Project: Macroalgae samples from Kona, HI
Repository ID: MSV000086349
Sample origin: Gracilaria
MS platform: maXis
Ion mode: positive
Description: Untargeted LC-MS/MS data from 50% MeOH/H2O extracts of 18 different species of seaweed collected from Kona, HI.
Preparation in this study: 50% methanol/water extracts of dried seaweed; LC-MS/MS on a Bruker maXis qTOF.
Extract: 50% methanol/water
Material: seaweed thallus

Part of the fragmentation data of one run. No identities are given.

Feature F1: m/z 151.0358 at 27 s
# Mass;rel_int
82.0142;26
83.0165;4
86.9930;100
87.9943;16
88.9904;11
96.9888;13
100.0245;30
101.0254;3
105.0035;76
106.0037;11
107.0018;6
110.0088;45
111.0099;8
112.0067;3
118.0352;10
119.0364;3
123.0139;22
128.0191;82
129.0209;13
130.0174;6
146.0293;24
147.0299;6

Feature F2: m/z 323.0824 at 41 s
# Mass;rel_int
101.0086;10
115.0229;26
129.0024;16
133.0340;50
134.0355;9
139.0238;15
145.0331;10
147.0127;12
151.0452;26
155.0187;55
157.0333;21
161.0292;100
162.0294;23
163.0264;20
173.0294;47
175.0446;48
176.0443;9
179.0398;18
187.0451;46
217.0559;13
231.0347;20
249.0451;10

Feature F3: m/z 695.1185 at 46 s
# Mass;rel_int
347.1448;35
348.1480;6
540.0067;4
622.0284;100
623.0309;17
624.0336;3

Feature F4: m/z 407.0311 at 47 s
# Mass;rel_int
99.0295;17
101.0087;16
117.0396;20
119.0192;22
127.0236;43
145.0344;100
146.0352;17
163.0452;36
167.0552;21
171.0504;17
185.0650;42
187.0437;24
189.0235;26
195.0498;39
211.0438;35
213.0620;64
215.0153;44
215.0577;18
221.0264;18
229.0539;29
239.0396;32
257.0512;21

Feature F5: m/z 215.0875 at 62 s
# Mass;rel_int
84.9599;8
98.0456;42
99.0460;6
114.0397;67
115.0413;6
116.0369;16
129.0268;17
129.9963;26
132.0508;100
133.0521;16
134.0488;16
142.0358;27
147.0362;17
150.0610;76
152.0564;8
157.0355;8
160.0464;52
161.0441;8
162.0475;8
165.0481;13
174.9837;7
178.0548;18

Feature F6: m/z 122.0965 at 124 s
# Mass;rel_int
77.0394;32
78.0445;5
79.0551;33
81.0350;3
95.0495;13
103.0541;79
104.0581;5
105.0447;11
105.0701;100
106.0748;11

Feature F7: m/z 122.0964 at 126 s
# Mass;rel_int
77.0396;29
78.0425;2
79.0542;35
80.0586;5
81.0340;3
95.0492;12
96.0515;3
102.0466;4
103.0544;71
104.0577;10
105.0449;12
105.0700;100
106.0731;11

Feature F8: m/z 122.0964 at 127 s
# Mass;rel_int
77.0393;38
78.0429;5
79.0550;52
80.0570;4
95.0497;17
102.0468;4
103.0544;94
104.0575;11
105.0443;13
105.0700;100
106.0737;14

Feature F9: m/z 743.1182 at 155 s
# Mass;rel_int
105.0706;15
122.0967;12
123.0991;2
477.9870;3
540.0058;5
622.0285;100
623.0327;17
624.0339;5

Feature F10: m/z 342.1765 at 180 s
# Mass;rel_int
86.0978;16
116.0714;10
137.0699;14
155.0810;12
183.1108;14
186.0996;90
193.1078;32
196.0611;10
199.1094;35
200.1163;38
210.1360;20
227.1382;72
228.1474;16
230.0922;14
243.0992;22
255.1730;12
271.1297;100
272.1303;12
286.1884;97
287.1868;12
299.1629;10
330.1786;30

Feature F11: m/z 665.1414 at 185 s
# Mass;rel_int
127.0401;3
185.0922;17
186.0997;4
198.0992;2
230.0885;5
244.1052;21
245.1130;100
246.1158;10
247.1171;2
258.9825;5
284.1340;6
411.0401;3
665.1416;19

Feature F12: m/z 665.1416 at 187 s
# Mass;rel_int
152.0574;2
185.0917;16
186.0977;3
198.0964;3
230.0893;5
244.1056;24
245.1127;100
246.1170;13
258.9843;3
284.1375;7
371.0095;3
411.0355;4
537.2337;2
622.0276;2
665.1418;23

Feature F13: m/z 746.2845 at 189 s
# Mass;rel_int
148.0608;7
155.0802;6
157.0966;7
185.0895;12
213.0868;42
214.0907;7
263.0814;7
270.1083;100
271.1100;7
306.1436;8
341.1821;40
351.1671;8
369.1765;37
370.1822;13
378.1086;6
387.1473;8
484.2040;14
485.2059;11
622.0252;20
631.2529;10
728.2628;9
746.2849;54

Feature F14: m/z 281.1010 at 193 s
# Mass;rel_int
84.0819;2
119.0349;8
122.0712;3
123.0788;12
129.1024;5
136.0613;100
137.0459;2
137.0659;4
162.0404;61
163.0428;6
281.1004;4

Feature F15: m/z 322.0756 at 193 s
# Mass;rel_int
97.0306;9
113.0679;4
120.0814;30
123.0785;6
129.1016;8
132.0453;4
135.0305;26
136.0612;67
137.0647;6
141.0469;7
145.0580;5
152.0570;100
153.0396;8
155.0829;4
183.1143;5

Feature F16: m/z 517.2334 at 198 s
# Mass;rel_int
102.0548;5
116.0705;3
148.0613;2
155.1166;4
183.1124;100
184.1161;11
190.0846;2
211.1066;8
213.0866;4
227.1008;4
228.1339;3
229.1180;4
312.1553;87
313.1578;13
340.1512;42
341.1523;7
354.1636;3
455.2137;12
456.2144;2

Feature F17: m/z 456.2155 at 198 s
# Mass;rel_int
129.1025;3
138.0550;3
141.0480;16
141.1014;2
142.0488;3
159.0753;2
183.1121;2
201.1237;3
245.1143;5
335.1425;100
336.1460;22
337.1405;8
353.1531;74
354.1569;17
355.1483;3
453.1857;3

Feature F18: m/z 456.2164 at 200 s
# Mass;rel_int
125.0689;2
136.0764;3
139.0330;2
141.0475;26
142.0504;2
149.0953;2
165.0504;2
183.1469;2
187.1081;2
201.1274;3
227.1063;2
230.0880;3
245.1118;8
335.1425;100
336.1444;24
337.1443;7
353.1524;64
354.1553;15
355.1497;5

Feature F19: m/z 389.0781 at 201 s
# Mass;rel_int
86.0971;43
87.0997;3
122.0015;3
122.9842;3
126.0220;10
143.1175;9
149.9954;17
150.0584;6
151.9918;4
161.9948;7
163.9909;3
168.0058;20
170.0033;7
171.1118;3
180.0059;18
182.0025;6
200.0473;3
218.0579;16
220.0559;4
236.0683;100
237.0713;9
238.0659;28

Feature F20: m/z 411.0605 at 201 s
# Mass;rel_int
86.0973;5
108.0784;6
116.0705;5
121.0845;4
129.1034;3
136.0736;3
137.0439;3
141.0475;4
144.0803;3
148.0040;100
149.0067;6
149.9991;4
171.1123;3
199.1055;4
213.1240;7
236.0680;8
238.0659;8
258.0481;8
261.0847;10
279.0869;5
297.0940;5
411.0594;29

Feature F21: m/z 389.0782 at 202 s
# Mass;rel_int
86.0971;58
122.9837;5
126.0218;15
129.1030;6
143.1190;9
149.9948;14
150.0589;5
151.9952;4
159.1135;5
161.9942;10
163.9935;3
168.0050;19
170.0019;4
180.0065;22
182.0026;5
200.0500;3
218.0585;17
220.0536;5
221.0971;3
236.0684;100
237.0732;8
238.0665;26

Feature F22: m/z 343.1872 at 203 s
# Mass;rel_int
151.0858;3
171.0880;3
184.0611;3
185.0926;3
186.0997;9
199.1080;4
200.1147;12
215.0790;9
227.1390;14
233.1280;4
244.1033;6
245.1141;3
256.1773;4
264.1464;4
266.1609;3
269.1505;8
271.1293;33
272.1303;5
279.1336;3
300.1664;5
328.1623;4
343.1865;100

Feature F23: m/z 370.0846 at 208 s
# Mass;rel_int
86.0973;19
106.0404;6
116.0708;4
120.0432;12
129.1008;12
140.0016;5
141.0502;4
142.0544;4
177.0393;9
178.0447;5
195.0541;5
199.1784;4
204.0176;5
253.0504;7
269.0449;5
271.0606;11
288.0340;4
289.0692;6
296.0776;100
297.0797;17
315.0473;7
333.0572;4

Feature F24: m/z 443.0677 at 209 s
# Mass;rel_int
149.0715;2
167.0813;2
170.0808;2
183.0760;2
185.0919;58
186.0983;19
198.0999;10
198.9610;48
199.1059;3
199.9629;2
200.1146;6
201.1219;2
209.0918;3
213.0865;3
230.0901;12
231.0932;2
244.1056;19
245.1130;100
246.1165;13
259.1273;3
315.1556;6
443.0658;10

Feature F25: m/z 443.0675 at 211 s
# Mass;rel_int
141.0485;3
167.0813;3
170.0815;3
171.0886;3
183.0773;3
185.0921;60
186.0984;18
198.1006;10
198.9611;54
199.1074;4
199.9636;3
200.1166;9
201.1222;3
209.0925;3
213.0877;4
230.0901;12
244.1048;19
245.1130;100
246.1149;14
259.1282;3
315.1540;6
443.0681;8

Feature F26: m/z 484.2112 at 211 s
# Mass;rel_int
86.0963;8
116.0713;3
129.1012;4
141.0478;100
142.0519;13
143.0437;3
159.0807;5
169.0957;2
173.1282;3
185.0371;5
187.1078;11
199.1129;2
200.1213;63
201.1236;10
202.1166;3
213.1210;2
241.9315;4
259.9423;3
381.1478;15
382.1510;5

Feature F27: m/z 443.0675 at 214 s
# Mass;rel_int
149.0714;3
167.0812;2
170.0814;3
181.0976;2
185.0918;61
186.0986;19
198.0998;10
198.9611;45
199.1059;4
199.9642;2
200.1158;6
209.0910;2
213.0869;4
230.0891;13
244.1052;20
245.1132;100
246.1155;12
247.1192;2
259.1276;3
296.0779;8
315.1546;6
443.0670;9

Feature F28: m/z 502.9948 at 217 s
# Mass;rel_int
86.0962;8
108.0783;4
120.0802;3
129.1004;5
134.0963;4
148.0040;100
149.0046;6
150.0012;6
185.1661;4
187.1078;5
197.1298;4
201.1190;4
202.0146;48
216.0276;4
245.0709;7
261.0876;31
262.0929;4
282.9032;5
328.0037;7
331.0965;6
349.9850;7
502.9933;39

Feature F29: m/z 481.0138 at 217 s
# Mass;rel_int
86.0968;48
87.1005;3
126.0212;10
155.0941;4
156.1002;3
168.9135;3
196.9086;10
213.9355;20
214.9193;8
223.9212;3
225.9372;3
241.9308;43
242.9327;3
253.9310;3
259.9392;6
271.9415;6
281.9988;10
291.9832;11
309.9936;25
310.9978;4
328.0037;100
329.0075;10

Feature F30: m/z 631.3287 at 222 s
# Mass;rel_int
86.0973;13
171.1478;54
199.1442;33
200.1488;7
201.1227;50
202.1265;8
205.0817;35
213.1615;20
215.1030;8
229.1181;19
236.0706;22
245.1127;10
286.1380;13
314.1711;100
315.1698;12
318.1637;15
327.2015;10
371.1910;8
399.2612;13
427.2594;12
433.1870;7
631.3241;9

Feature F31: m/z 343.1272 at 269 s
# Mass;rel_int
86.0989;17
102.0567;16
105.0711;29
136.0612;100
162.0786;33
186.0759;17
187.0852;17

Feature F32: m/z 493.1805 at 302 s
# Mass;rel_int
184.0718;2
225.0860;19
247.0949;3
267.1205;3
267.1551;2
269.0755;100
269.1344;5
270.0786;14
271.0843;3

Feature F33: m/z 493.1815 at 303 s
# Mass;rel_int
105.0692;3
171.0809;4
184.0702;4
225.0872;14
226.0829;2
247.0938;3
267.1158;3
267.1579;3
269.0760;100
270.0803;13
271.0921;8
491.2328;3

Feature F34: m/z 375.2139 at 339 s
# Mass;rel_int
157.1008;5
184.0727;5
185.0791;4
373.1986;10
375.2131;100

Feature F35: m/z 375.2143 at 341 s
# Mass;rel_int
91.0542;6
136.0632;5
143.0855;6
179.0667;5
184.0731;6
263.0858;5
357.2043;6
359.2184;8
373.1938;14
375.2144;100

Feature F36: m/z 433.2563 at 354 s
# Mass;rel_int
129.0701;7
136.0632;6
200.1978;11
375.2157;10
395.1807;8
415.2426;5
433.2555;100

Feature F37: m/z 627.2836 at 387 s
# Mass;rel_int
184.0739;6
359.2182;6
381.2003;3
479.2497;4
507.2422;4
536.2468;4
537.2513;5
549.2515;46
550.2552;17
551.2535;3
565.2820;21
566.2822;8
567.2808;4
591.2652;4
609.2691;100
610.2754;41
611.2758;12
624.0342;29
625.0318;5
627.2816;54

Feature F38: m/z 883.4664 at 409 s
# Mass;rel_int
184.0725;3
313.2708;2
341.2062;1
347.0950;1
365.1093;1
381.1985;1
497.3078;1
563.3165;1
627.2289;3
628.2294;1
659.3647;9
660.3646;3
661.3628;1
721.4067;1
722.4118;1
883.4679;100

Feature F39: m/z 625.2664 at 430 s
# Mass;rel_int
331.9544;2
393.9713;4
413.9791;2
455.9885;3
475.9919;3
477.9879;5
540.0072;13
541.0065;3
558.0201;6
607.2562;4
608.2650;2
622.0294;100
623.0334;25
623.3542;7
625.2665;14

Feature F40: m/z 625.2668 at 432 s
# Mass;rel_int
331.9528;2
393.9708;3
415.9712;2
455.9878;3
475.9931;4
477.9906;5
540.0080;12
541.0062;3
547.2349;7
548.2403;3
558.0176;5
575.2307;5
589.2460;2
607.2552;16
608.2573;6
622.0289;100
623.0319;28
623.3576;2
625.2661;29

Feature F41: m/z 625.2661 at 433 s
# Mass;rel_int
331.9539;2
393.9719;3
413.9783;2
415.9705;2
455.9867;3
475.9937;3
477.9886;5
540.0059;15
541.0098;2
547.2336;7
548.2396;4
558.0153;5
575.2265;5
589.2435;3
607.2547;17
608.2584;7
622.0284;100
623.0323;26
623.3541;2
625.2658;29

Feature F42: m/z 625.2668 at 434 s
# Mass;rel_int
331.9541;3
351.9616;3
393.9693;4
413.9762;3
415.9724;3
455.9865;4
475.9942;4
477.9897;5
540.0060;15
541.0091;3
547.2350;2
558.0167;5
607.2552;7
608.2582;3
622.0291;100
623.0331;26
625.2645;10

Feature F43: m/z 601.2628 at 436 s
# Mass;rel_int
198.9664;2
200.9514;3
270.9850;7
345.0285;2
601.2625;100

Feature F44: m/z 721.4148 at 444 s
# Mass;rel_int
184.0751;1
189.0912;1
200.9500;2
239.2363;1
247.0897;2
313.2744;3
314.2841;1
331.1005;1
378.9134;1
465.1734;4
466.1738;2
475.3271;2
497.3087;18
498.3134;7
499.3104;1
721.4130;100

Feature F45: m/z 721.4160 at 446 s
# Mass;rel_int
161.0990;3
184.0704;3
200.9558;3
247.0957;4
313.2733;9
465.1729;7
466.1863;4
475.3241;3
497.3128;21
498.3053;6
499.3169;3
721.4152;100

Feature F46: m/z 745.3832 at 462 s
# Mass;rel_int
119.0846;7
128.0619;9
129.0686;18
143.0859;34
144.0904;4
145.0657;8
161.0951;31
162.1008;6
171.0811;27
184.0723;9
189.0909;77
190.0938;11
200.9535;9
239.2384;11
257.2461;6
263.1278;28
264.1318;5
281.1353;7
313.2734;100
314.2766;17
501.3577;22
502.3656;7

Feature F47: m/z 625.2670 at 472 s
# Mass;rel_int
331.9518;2
393.9727;3
413.9771;3
455.9895;3
475.9940;3
477.9883;6
540.0061;12
541.0077;2
558.0132;4
607.2555;3
622.0286;100
623.0316;26
625.2652;3

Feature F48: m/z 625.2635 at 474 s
# Mass;rel_int
331.9552;2
393.9709;4
455.9870;3
475.9941;3
477.9903;5
540.0060;13
541.0108;3
558.0168;5
622.0286;100
623.0308;25
625.2671;2

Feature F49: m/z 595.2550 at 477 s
# Mass;rel_int
200.9545;2
461.2027;1
463.2155;3
507.2354;3
508.2344;2
535.2339;23
536.2368;12
537.2454;2
567.2647;5
568.2716;3
595.2556;100

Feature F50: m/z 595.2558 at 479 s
# Mass;rel_int
200.9511;5
449.2029;3
462.2123;4
463.2110;6
507.2334;4
535.2334;33
536.2362;13
537.2409;5
539.2268;2
566.2183;3
567.2561;10
568.2688;3
569.2706;2
595.2552;100

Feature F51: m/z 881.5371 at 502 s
# Mass;rel_int
184.0733;16
313.2740;2
343.2283;4
561.3044;20
562.3040;7
879.5358;5
881.5394;100

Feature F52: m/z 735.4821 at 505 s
# Mass;rel_int
184.0736;86
185.0748;4
359.2245;5
399.2502;3
415.2493;8
733.4553;4
733.4915;5
735.4796;100

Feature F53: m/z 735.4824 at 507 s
# Mass;rel_int
184.0738;100
185.0710;6
415.2506;6
733.4615;8
735.4789;90

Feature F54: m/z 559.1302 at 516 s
# Mass;rel_int
184.8883;4
242.8454;3
377.2002;3
559.1301;100

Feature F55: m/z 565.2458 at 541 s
# Mass;rel_int
184.8888;11
226.9518;7
284.8148;5
310.3089;5
452.2178;6
492.2166;16
503.2452;33
504.2556;10
505.2491;6
521.2573;27
522.2561;11
537.2532;12
538.2607;5
565.2452;100

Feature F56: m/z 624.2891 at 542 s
# Mass;rel_int
393.9703;2
475.9923;2
477.9892;5
540.0056;10
545.2549;11
546.2557;4
558.0131;3
573.2512;4
605.2758;6
606.2772;3
622.0291;100
624.2888;3

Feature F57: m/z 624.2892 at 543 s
# Mass;rel_int
393.9717;2
455.9890;2
475.9933;3
477.9886;5
540.0059;12
545.2574;2
558.0165;3
622.0292;100

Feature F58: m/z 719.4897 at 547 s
# Mass;rel_int
200.9534;2
343.2237;11
344.2252;4
378.8228;2
399.2522;12
400.2595;5
471.2712;2
607.3623;2
719.4866;100

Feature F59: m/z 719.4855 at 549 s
# Mass;rel_int
184.8877;5
343.2255;9
344.2307;4
399.2504;9
471.2758;4
719.4854;100

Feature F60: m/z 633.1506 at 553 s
# Mass;rel_int
184.8884;3
284.8203;2
357.0685;3
633.1494;100
